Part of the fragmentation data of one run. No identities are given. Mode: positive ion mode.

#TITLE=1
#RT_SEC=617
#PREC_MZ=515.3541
Product m/z  INTENSITY
147.1307  11
149.1267  11
181.9539  12
233.1764  11
256.2655  10
284.2757  10
487.3340  13
512.5060  12
513.4097  46
515.3553  100

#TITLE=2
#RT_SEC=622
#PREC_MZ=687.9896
Product m/z  INTENSITY
157.1208  91
190.9030  52
206.1448  62
216.1667  100
263.9312  70
273.1944  55
407.2995  48
501.8260  56
685.4350  88
686.4382  65

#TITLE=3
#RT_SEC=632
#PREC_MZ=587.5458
Product m/z  INTENSITY
80.9463  12
138.9086  12
165.9260  12
206.8916  14
248.9731  16
254.9841  14
271.8816  12
282.2810  12
282.8189  12
587.5467  100

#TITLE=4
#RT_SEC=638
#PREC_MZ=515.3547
Product m/z  INTENSITY
162.9088  11
242.8458  10
272.9687  12
318.7905  12
325.8207  10
469.3625  16
472.3086  10
512.4124  10
513.4153  25
515.3615  100

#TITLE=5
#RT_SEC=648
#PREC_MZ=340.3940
Product m/z  INTENSITY
90.9796  8
97.0639  8
140.9972  10
148.9887  9
184.8859  9
278.1363  12
296.2922  10
297.3196  9
299.1390  10
340.3954  100

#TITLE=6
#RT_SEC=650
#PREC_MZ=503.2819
Product m/z  INTENSITY
90.9765  15
111.0431  14
172.0298  12
252.8722  20
299.8713  12
437.2029  13
457.2788  36
458.2723  14
501.4648  12
503.2797  100

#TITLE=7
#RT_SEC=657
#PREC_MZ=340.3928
Product m/z  INTENSITY
95.0839  15
110.0938  12
130.0144  14
134.0227  12
134.9987  23
135.0487  12
151.0795  11
163.0884  13
213.1049  13
340.3941  100

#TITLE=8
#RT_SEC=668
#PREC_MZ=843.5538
Product m/z  INTENSITY
87.0437  100
200.1160  67
203.1266  58
258.1631  51
261.1681  59
319.2139  36
757.0010  36
841.0743  33
841.5677  65
843.5532  80

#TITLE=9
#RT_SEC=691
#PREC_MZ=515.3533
Product m/z  INTENSITY
90.9752  16
120.9882  14
222.9849  13
226.8963  14
238.9363  13
342.7625  13
426.7924  14
513.4211  14
513.5157  13
515.3556  100

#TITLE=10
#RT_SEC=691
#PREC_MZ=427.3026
Product m/z  INTENSITY
88.9994  12
137.1290  14
282.1412  13
309.2684  12
343.1785  12
358.1530  14
368.4128  13
371.1556  16
410.2604  12
427.3017  100

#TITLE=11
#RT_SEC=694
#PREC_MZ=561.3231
Product m/z  INTENSITY
90.9795  10
107.9725  12
148.0892  9
161.0236  10
371.2296  9
409.2861  12
515.3168  18
559.3775  75
559.5155  100
561.3226  64

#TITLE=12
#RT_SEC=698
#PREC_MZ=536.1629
Product m/z  INTENSITY
149.0468  54
239.0942  42
281.0502  36
282.2766  34
299.0627  100
300.0593  30
344.9802  26
359.0253  30
360.0291  27
489.7975  31

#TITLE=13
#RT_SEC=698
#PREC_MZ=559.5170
Product m/z  INTENSITY
138.0684  15
160.0361  16
168.0812  21
268.8581  15
303.0142  15
444.9619  15
482.8843  15
497.0389  15
557.4259  15
559.5145  100

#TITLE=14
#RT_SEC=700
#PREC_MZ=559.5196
Product m/z  INTENSITY
158.9637  10
216.9238  13
226.9494  18
261.1478  10
284.8257  10
296.0178  10
409.3473  11
557.0916  13
557.4974  12
559.5170  100

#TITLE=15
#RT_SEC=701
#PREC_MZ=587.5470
Product m/z  INTENSITY
76.0527  11
78.8799  12
135.0014  11
189.0085  11
199.0674  12
216.9236  23
226.9444  13
385.1816  11
546.5248  12
587.5486  100

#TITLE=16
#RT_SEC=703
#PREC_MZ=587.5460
Product m/z  INTENSITY
176.0646  22
178.0384  15
181.9507  17
200.8886  14
206.8888  14
218.9188  32
295.1594  15
387.1535  16
519.1371  14
587.5493  100

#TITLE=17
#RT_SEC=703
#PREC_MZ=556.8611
Product m/z  INTENSITY
133.0809  56
145.0881  48
175.1275  53
216.9224  100
226.9505  48
270.9735  81
273.1484  53
508.5929  47
553.3436  48
554.2745  47

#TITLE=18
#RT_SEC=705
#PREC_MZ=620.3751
Product m/z  INTENSITY
80.9501  38
143.1055  44
151.1068  38
176.0626  37
226.9551  65
278.9418  41
288.0554  36
296.9899  52
335.4091  39
620.3702  100

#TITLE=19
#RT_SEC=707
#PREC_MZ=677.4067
Product m/z  INTENSITY
218.9152  14
226.9500  17
261.1898  13
306.9068  17
378.1451  17
383.0275  20
384.7646  12
520.8521  13
631.4047  19
677.4057  100

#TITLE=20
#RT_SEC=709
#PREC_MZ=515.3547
Product m/z  INTENSITY
128.9719  15
162.9999  12
184.8885  20
186.9970  13
202.9425  13
228.8951  14
233.0702  12
257.2583  13
310.8333  12
515.3543  100

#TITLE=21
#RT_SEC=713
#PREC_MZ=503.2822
Product m/z  INTENSITY
104.0106  13
147.0050  10
176.0625  10
214.8991  10
231.0620  10
284.8216  12
350.6643  9
399.2324  15
457.2730  16
503.2809  100

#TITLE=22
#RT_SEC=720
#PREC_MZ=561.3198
Product m/z  INTENSITY
110.0331  13
140.0632  14
158.9585  16
174.9378  14
218.9126  15
403.0279  15
515.3126  17
559.3836  100
559.5177  30
561.3216  80

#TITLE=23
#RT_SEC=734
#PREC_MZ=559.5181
Product m/z  INTENSITY
90.9775  38
158.9637  27
175.0358  21
176.0709  23
226.9540  57
515.3152  30
531.3613  24
541.3974  24
557.4385  22
559.5175  100

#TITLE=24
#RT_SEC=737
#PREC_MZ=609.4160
Product m/z  INTENSITY
87.0413  22
99.0816  14
170.9677  16
200.9532  18
216.9214  17
224.8324  16
461.4075  14
559.8780  13
588.3802  16
609.4152  100

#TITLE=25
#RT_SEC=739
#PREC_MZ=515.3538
Product m/z  INTENSITY
107.9709  16
108.9522  15
189.0472  12
193.0421  13
363.7889  14
404.9321  12
469.3116  18
485.2749  16
513.3537  13
515.3560  100

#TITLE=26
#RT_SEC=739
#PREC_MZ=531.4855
Product m/z  INTENSITY
158.9633  47
201.8062  12
206.8983  17
226.9498  28
227.9583  14
349.2863  12
370.0564  12
493.3701  17
529.4095  12
531.4868  100

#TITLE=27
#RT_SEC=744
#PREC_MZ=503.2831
Product m/z  INTENSITY
135.0055  14
162.0498  13
174.9413  15
252.8799  13
400.2570  19
401.2479  15
457.2786  32
458.2769  14
501.3529  18
503.2787  100

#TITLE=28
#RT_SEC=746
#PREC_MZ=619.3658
Product m/z  INTENSITY
90.9757  14
176.0895  13
210.9146  13
216.9228  16
227.0045  13
311.3033  13
502.3242  12
616.5883  18
616.6715  15
619.3638  100

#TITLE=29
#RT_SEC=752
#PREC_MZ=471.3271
Product m/z  INTENSITY
80.9480  10
90.9753  11
134.0180  25
158.9656  11
162.0491  10
215.0039  10
242.9841  12
310.8288  10
469.3775  11
471.3281  100

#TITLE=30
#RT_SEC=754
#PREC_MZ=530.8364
Product m/z  INTENSITY
90.9758  25
135.0022  17
158.9626  100
175.0375  13
176.0655  12
200.9500  45
226.9480  77
359.2094  13
424.8059  14
481.8967  14

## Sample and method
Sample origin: Mus musculus
Instrument: maXis
Preparation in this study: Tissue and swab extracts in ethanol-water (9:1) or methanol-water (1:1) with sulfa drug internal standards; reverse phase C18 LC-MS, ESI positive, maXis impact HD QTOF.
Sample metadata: extract: ethanol-water (9:1); method: extraction ethanol-water (9:1); C18 positive ESI; genotype: specific pathogen free; sex: female; health: healthy
Project: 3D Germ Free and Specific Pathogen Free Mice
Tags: mouse
